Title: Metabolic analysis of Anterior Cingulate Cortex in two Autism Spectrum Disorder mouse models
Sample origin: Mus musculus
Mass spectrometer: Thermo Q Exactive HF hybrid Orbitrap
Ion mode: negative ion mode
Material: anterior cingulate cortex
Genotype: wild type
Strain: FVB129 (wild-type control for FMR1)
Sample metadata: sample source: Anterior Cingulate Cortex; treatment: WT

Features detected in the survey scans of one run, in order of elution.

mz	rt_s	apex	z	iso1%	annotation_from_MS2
239.0679	700	3.1e6	1	10	C10H11N2O5-
316.7798	713	1.1e6	-	-
236.1059	714	2.6e6	1	13
221.1553	714	1.3e6	1	16
293.1766	715	6.8e6	1	18
239.1295	715	6.5e5	1	16	C13H19O4-
195.1394	715	6.8e5	1	12
374.2456	719	2.7e7	1	21
115.9211	719	2.6e7	-	-
434.2670	719	4.3e6	1	24
130.9446	719	3.9e6	-	-
116.9214	719	3.0e6	-	-
117.9195	719	7.8e5	-	-
100.9263	719	7.1e5	-	-
113.9266	720	1.1e6	-	-
204.9428	720	2.0e6	-	-
203.9464	720	1.0e6	-	-
377.2011	722	7.1e5	1	19	C18H33O6S-
134.8951	722	3.4e6	-	-
214.8599	723	6.5e5	-	-
161.9360	723	1.0e6	-	-
160.9360	724	9.8e6	-	-
114.9344	724	6.8e5	-	-
445.1872	725	9.4e7	1	27
116.9289	725	1.4e7	-	-
431.1721	725	2.7e6	1	25
159.9396	725	2.6e6	-	-
118.9246	725	1.7e6	-	-
217.8544	725	1.4e6	-	-
111.2974	725	1.0e6	-	-
244.9548	725	9.9e5	-	-	C5H5BrF3N2O-
511.0885	725	9.0e5	1	31
485.0920	725	8.8e5	1	30
141.9290	725	8.4e5	-	-
585.0175	725	6.4e5	1	41
117.9291	725	1.7e6	1	8
136.8921	725	1.0e6	-	-
216.8543	726	6.7e6	-	-
142.9254	726	3.6e6	-	-
157.1238	729	3.7e7	1	9
287.2235	730	7.8e5	1	16
224.0279	732	6.9e5	1	9
223.0289	732	5.4e6	-	-
239.0603	733	2.7e6	-	-
243.9586	738	8.1e5	-	-
158.9396	740	3.8e6	-	-
233.0436	740	1.2e6	-	-
231.0510	740	8.0e5	-	-
132.9239	740	1.7e6	-	-
174.9516	740	1.6e6	-	-
216.0390	740	7.7e5	-	-
218.0317	741	6.4e6	-	-
217.0353	741	3.0e6	-	-
232.0474	741	1.7e6	-	-
219.0280	741	5.2e6	-	-
276.0543	741	7.9e5	-	-
230.9392	745	1.2e6	-	-
285.2078	747	7.2e5	1	19
358.2971	750	7.1e5	-	-
339.1644	750	6.7e5	1	18
214.8599	759	6.5e5	-	-
311.2236	759	6.5e5	1	23
473.2186	761	5.7e7	1	29
459.2045	761	1.4e6	1	30
216.8543	762	6.3e6	-	-
263.0351	762	2.5e6	-	-
260.0459	762	7.1e5	-	-
229.9430	762	9.0e5	-	-
316.7798	764	9.2e5	-	-
179.1083	765	2.3e6	1	12
171.1395	766	1.1e7	1	10
235.1709	769	4.7e6	1	16
314.9397	769	8.2e5	1	14
350.8977	770	9.2e5	1	13
348.9007	771	6.7e5	1	14
257.1765	771	2.4e6	1	15
353.1801	774	6.5e5	1	24
313.2392	774	6.8e6	1	20	C18H33O4-
311.2237	777	8.7e5	1	20
261.0423	778	2.2e6	-	-
282.2082	780	2.5e6	1	19
283.1922	780	1.1e6	1	18
285.2078	780	7.1e5	1	15
160.9360	781	7.5e6	-	-
277.1451	781	1.2e6	1	16	C16H21O4-
269.2129	782	4.9e6	1	17	C16H29O3-
241.1816	783	7.7e5	1	14	C14H25O3-
160.9360	783	7.3e6	-	-
315.2548	784	2.4e6	1	19
160.9360	785	7.0e6	-	-
160.9360	788	7.2e6	-	-
285.2078	789	6.2e5	1	18
313.0793	790	1.2e6	-	-
160.9360	790	6.9e6	-	-
243.1971	792	6.3e5	1	20
306.0459	793	1.9e6	-	-
160.9360	793	7.3e6	-	-
271.2286	793	2.3e6	1	17
384.3128	793	6.7e5	1	27
197.1551	793	6.6e5	1	13
269.2129	795	1.7e6	1	19
315.2549	795	3.9e6	1	19
233.1553	796	3.8e6	1	15
160.9360	797	7.2e6	-	-
185.1552	797	6.2e6	1	9
221.0236	797	1.3e6	-	-
293.2131	798	1.0e6	1	21	C18H29O3-
269.2129	801	2.8e6	1	17	C16H29O3-
305.0495	801	1.4e6	-	-
285.2079	802	1.3e6	1	18	C16H29O4-
264.0343	802	7.8e5	-	-
220.0273	802	1.7e6	-	-
241.1816	802	1.6e6	1	16	C14H25O3-
307.0424	802	1.1e6	-	-
160.9360	802	7.7e6	-	-
262.0387	802	3.7e6	-	-
287.2236	803	1.1e6	1	17	C16H31O4-
295.2286	804	5.4e6	1	18
131.0140	804	7.2e5	-	-
293.2131	806	1.1e6	1	17
292.2290	806	6.2e5	1	21	C18H30NO2-
243.1971	807	1.8e6	1	16
269.2129	810	3.0e6	1	16	C16H29O3-
271.2285	811	1.1e6	1	20
250.1455	816	1.2e7	1	13
319.2286	817	1.9e6	1	22
283.2286	817	9.4e5	1	16
249.1865	818	2.2e6	1	17	C16H25O2-
271.2284	818	1.7e6	1	19
267.1970	819	9.0e5	1	18
269.2128	820	4.9e6	1	18	C16H29O3-
295.2285	820	5.0e6	1	19	C18H31O3-
521.3710	822	8.1e5	1	45
265.1484	822	1.1e8	1	12
199.1709	822	7.4e7	1	11
365.0737	822	1.1e7	1	20
372.2762	822	2.2e6	1	20
354.2656	822	1.8e6	1	19
211.1708	822	7.7e5	1	14
297.1536	823	1.6e7	1	16
294.2445	823	2.5e6	1	18
243.1970	823	1.9e6	1	15
397.0790	823	1.8e6	1	28
363.0796	823	6.5e5	-	-
160.9360	824	6.7e6	-	-
297.2441	824	1.1e7	1	18
356.2814	825	2.3e6	-	-
165.0413	825	1.1e6	-	-
255.1971	825	9.9e5	-	-
149.0100	825	8.0e5	-	-
311.2235	825	6.7e5	1	21	C18H31O4-
271.2284	827	2.7e6	1	17	C16H31O3-
257.2128	830	1.4e6	1	18
269.2129	831	9.6e6	1	16	C16H29O3-
205.1603	835	5.6e6	1	15
293.2131	836	8.5e5	1	24	C18H29O3-
271.2285	837	5.9e6	1	17	C16H31O3-
225.1866	837	5.2e6	1	14
309.1747	839	4.9e7	1	15
299.2598	839	4.8e6	1	17
409.1004	839	3.3e6	1	24
500.2349	839	9.3e5	1	26
243.1970	841	1.4e6	1	13
311.1692	842	1.1e8	1	19
411.0949	842	1.1e7	1	26
323.1715	842	1.5e6	1	21
393.1725	842	6.9e5	1	22
890.5944	842	6.2e5	-	-	PC 40:7, C48H82NO8P [M+CH3COO]-
297.2441	842	1.4e7	1	20	C18H33O3-
213.1866	843	1.3e7	1	13
257.2127	843	8.7e5	-	-
301.1669	844	1.1e6	1	19
283.2284	844	8.0e5	-	-
269.2129	845	1.8e7	1	16	C16H29O3-
275.2021	845	1.8e6	1	15
327.1644	845	1.5e6	1	20	C17H27O4S-
275.1692	845	1.4e6	1	16
353.2011	846	4.2e7	1	16
453.1267	846	2.5e6	1	25
295.2285	847	6.7e6	1	19
840.5785	848	4.0e6	1	53
666.0615	849	1.3e6	1	50
397.2272	850	2.6e7	1	19
271.2284	850	9.6e6	1	16
497.1538	850	1.8e6	1	46
287.2234	850	1.1e6	1	17	C16H31O4-
385.3079	852	5.2e6	1	21
251.2021	852	1.4e6	1	17
321.2108	852	6.4e5	-	-
441.2538	853	1.4e7	1	22
319.1955	854	1.8e6	1	17
223.0289	854	1.8e6	-	-
239.0602	854	8.8e5	-	-
485.2802	854	7.1e6	1	26
299.2022	854	1.6e6	1	22
529.3062	855	4.1e6	1	28	C24H49O10S-
573.3326	856	2.4e6	1	28
619.2905	856	1.4e6	-	-	LPI 20:4, C29H49O12P [M-H]-
283.2284	856	1.0e6	1	16
790.5633	856	9.6e5	-	-
337.1857	856	8.4e5	1	20
239.2021	857	8.6e6	1	16
617.3590	857	1.4e6	1	26
661.3856	858	7.7e5	-	-
555.2739	858	7.2e5	-	-
387.1479	858	6.6e5	1	29
325.1847	859	1.6e8	1	20
425.1105	859	1.8e7	1	29
295.2284	859	1.6e7	1	20	C18H31O3-
343.1409	859	1.9e6	-	-
423.1158	859	1.1e6	1	23
407.1881	859	9.7e5	1	23
651.3775	859	7.9e5	-	-	C36H59O6S2-
293.1798	860	8.7e7	1	14	C14H29O4S-
393.1053	860	6.6e6	1	25
160.9360	860	5.4e6	-	-
411.3237	860	3.6e6	1	24	C23H43N2O4-
641.3544	860	6.5e5	-	-
219.1759	861	1.1e7	1	18
297.2441	861	9.8e6	1	20
271.2285	862	2.1e7	1	18
341.1798	862	2.6e6	1	19
227.2020	863	1.6e8	1	16
568.2692	863	8.0e6	1	33
549.4024	863	3.2e6	1	37
619.2904	863	1.9e6	1	33
309.2054	863	8.5e5	1	18
410.2377	864	2.3e6	1	28
301.2179	864	1.9e6	1	24
345.2112	864	1.5e6	1	15
299.2599	864	1.0e6	-	-
555.2738	864	1.0e6	1	26
277.2179	865	1.0e7	1	19
524.2793	866	2.0e7	1	31
399.1704	867	8.1e6	1	23
459.1920	867	3.6e6	1	30
285.2441	867	6.4e5	-	-
500.2796	868	8.9e6	1	31
265.2178	868	1.6e6	1	20
626.3476	869	1.7e6	1	38
253.2179	872	1.1e8	1	16
297.2441	872	2.5e7	1	18	C18H33O3-
575.4180	872	2.8e6	1	41
602.3477	872	2.4e6	1	32
299.2598	872	2.0e6	1	20
381.0806	872	7.3e5	-	-
619.4455	872	6.5e5	1	44
349.2062	872	6.4e5	-	-
337.2061	874	4.0e7	1	17
307.2285	874	3.4e6	1	21
473.2074	874	1.2e6	1	29
439.1262	875	1.3e7	1	28
437.1317	875	2.3e6	1	26
421.2042	875	8.2e5	1	34
339.2004	876	1.6e8	1	21
413.1862	876	4.0e6	1	27
421.1186	876	2.4e6	1	33
465.1254	876	1.0e6	1	47
679.4089	876	8.9e5	1	45
380.2600	876	6.5e5	-	-
701.3905	876	6.5e5	-	-
571.2900	876	2.4e6	1	29	LPI 16:0, C25H49O12P [M-H]-
223.0289	876	1.2e6	-	-
355.1955	877	2.3e6	1	20
433.2581	877	2.1e6	1	22
427.1591	877	1.9e6	-	-
409.2352	877	1.2e6	1	26
327.2334	878	2.3e8	1	24
649.4343	878	8.3e6	1	45	C37H61O9-
283.2438	878	2.1e6	1	22
271.2284	878	1.7e6	1	19	C16H31O3-
432.2620	878	1.1e6	-	-
663.4498	878	7.5e5	1	54
693.4419	878	7.2e5	1	44
555.3509	879	8.7e5	-	-
748.5298	879	7.8e5	1	51
381.2432	879	6.9e5	-	-
241.2178	880	5.0e7	1	14
379.2155	880	3.8e6	1	24
393.2314	880	2.8e6	-	-
563.4182	880	2.3e6	1	38
418.2319	880	8.2e5	-	-
303.2332	881	5.9e8	1	22	C20H32O2 [M-H]-
381.2141	881	1.5e8	1	23
321.1929	881	4.1e7	1	17
625.4339	881	2.8e7	1	46
335.2087	881	2.1e7	1	19
381.2310	881	2.0e7	1	18
365.1997	881	3.1e6	1	24
409.2581	881	3.0e6	1	24
639.4496	881	2.8e6	1	51
385.2365	881	2.2e6	1	27
427.2017	881	2.1e6	1	23
669.4417	881	2.0e6	1	36
419.2279	881	1.7e6	1	28
408.2615	881	1.4e6	-	-
108.9966	881	1.3e6	-	-
639.3994	881	1.2e6	1	56
378.2193	881	1.2e6	-	-
298.2478	881	1.1e6	-	-
607.4720	881	1.1e6	-	-
405.2118	881	8.6e5	1	33
364.2033	881	8.2e5	-	-
259.2432	881	7.6e5	-	-
723.4181	881	7.1e5	1	56
479.1946	881	6.7e5	-	-
200.9897	881	6.2e5	-	-
485.2837	882	2.8e7	1	31
452.2793	882	4.7e6	1	20
100.9340	882	2.7e6	-	-
772.5309	882	2.3e6	1	49	C45H76NO7P [M-H]-
568.3266	882	9.1e5	1	35
357.1695	882	8.0e5	-	-
168.9635	882	6.6e5	-	-
601.4340	883	7.4e6	1	42
123.0123	883	2.4e6	-	-
278.2493	883	2.2e6	-	-
301.2181	883	1.9e6	1	26
394.2333	883	6.4e5	-	-
279.2334	884	2.2e8	1	20
299.2597	884	3.6e6	1	22
615.4491	884	1.4e6	1	35
670.3958	884	1.1e6	1	40
684.4111	884	9.3e5	-	-
361.2367	884	8.3e5	-	-
385.2578	884	8.0e5	-	-
425.2589	885	1.2e7	1	23
528.3107	885	2.2e6	1	29	LPE 22:4, C27H48NO7P [M-H]-
722.5150	885	1.8e6	1	43	C41H74NO7P [M-H]-
597.3062	885	1.0e6	1	35	LPI 18:1, C27H51O12P [M-H]-
305.2493	885	7.3e5	-	-
469.2852	887	4.9e6	1	24
554.3474	887	1.5e7	1	29
480.3115	887	1.1e6	1	26
409.2354	887	9.5e5	1	25
522.2849	887	8.6e5	1	26
570.3425	887	6.3e5	1	30
267.2336	888	3.6e7	1	17
513.3115	888	2.3e6	1	28
489.2786	888	1.5e6	1	30
355.3225	888	9.3e5	1	24
478.2951	889	4.9e6	1	25
866.5941	889	3.8e6	1	52	PC 38:5, C46H82NO8P [M+CH3COO]-
343.1410	889	1.5e6	1	24
557.3375	889	1.2e6	1	29
608.3586	889	7.0e5	1	29
816.5785	890	3.4e6	1	51	PC 34:2, C42H80NO8P [M+CH3COO]-
601.3643	890	7.2e5	1	33
306.0460	890	7.0e5	-	-
321.2111	892	2.1e7	1	17
421.1369	892	1.1e6	1	27
473.2837	893	6.7e6	1	31	C28H42O4P-
305.2493	895	1.6e7	1	23
580.3633	895	5.7e6	1	31
329.2493	895	4.7e6	1	24
299.2599	895	3.6e6	1	20
436.2843	895	1.1e6	-	-	C21H43NO6P-
255.2329	896	1.7e9	1	17
591.4495	896	1.5e7	1	42
317.2508	896	4.6e6	1	16
337.2367	896	4.5e6	1	18
511.4743	896	4.1e6	1	38
543.4633	896	3.1e6	1	38
533.4562	896	3.0e6	1	42	C32H62NaO4-
360.2614	896	2.0e6	-	-
256.6619	896	1.7e6	-	-
253.8168	896	1.6e6	-	-
776.5841	896	1.5e6	1	50
577.4334	896	1.4e6	1	49
316.2554	896	1.1e6	-	-
355.1592	896	9.6e5	-	-
1012.7961	896	7.9e5	1	60
881.6227	896	7.5e5	-	-
1062.8127	896	6.7e5	1	102
824.6346	896	6.3e5	1	68
361.2577	896	4.1e6	1	16
803.6465	896	1.9e6	1	56
309.2422	896	1.6e6	1	19
432.1938	896	1.2e6	1	41
431.1961	896	1.2e6	-	-
256.4731	896	1.1e6	-	-
254.0021	896	1.1e6	-	-
649.4732	896	1.1e6	1	45
882.6278	896	6.8e5	-	-
253.8105	897	1.0e6	-	-
256.6677	897	9.6e5	-	-
585.5109	898	9.8e5	1	30
349.2242	898	8.6e5	-	-
395.2298	898	2.9e7	1	24	C18H35O9-
389.2917	899	5.1e6	1	22
280.2652	900	7.8e6	-	-
220.0273	900	1.7e6	-	-
221.0236	900	1.2e6	-	-
429.1961	900	1.2e6	1	27
435.1341	900	8.5e5	1	36
200.8593	900	8.4e5	-	-
158.9394	900	8.0e5	-	-
153.0159	900	6.2e5	-	-
218.0316	901	2.9e6	-	-
219.0278	901	2.2e6	-	-
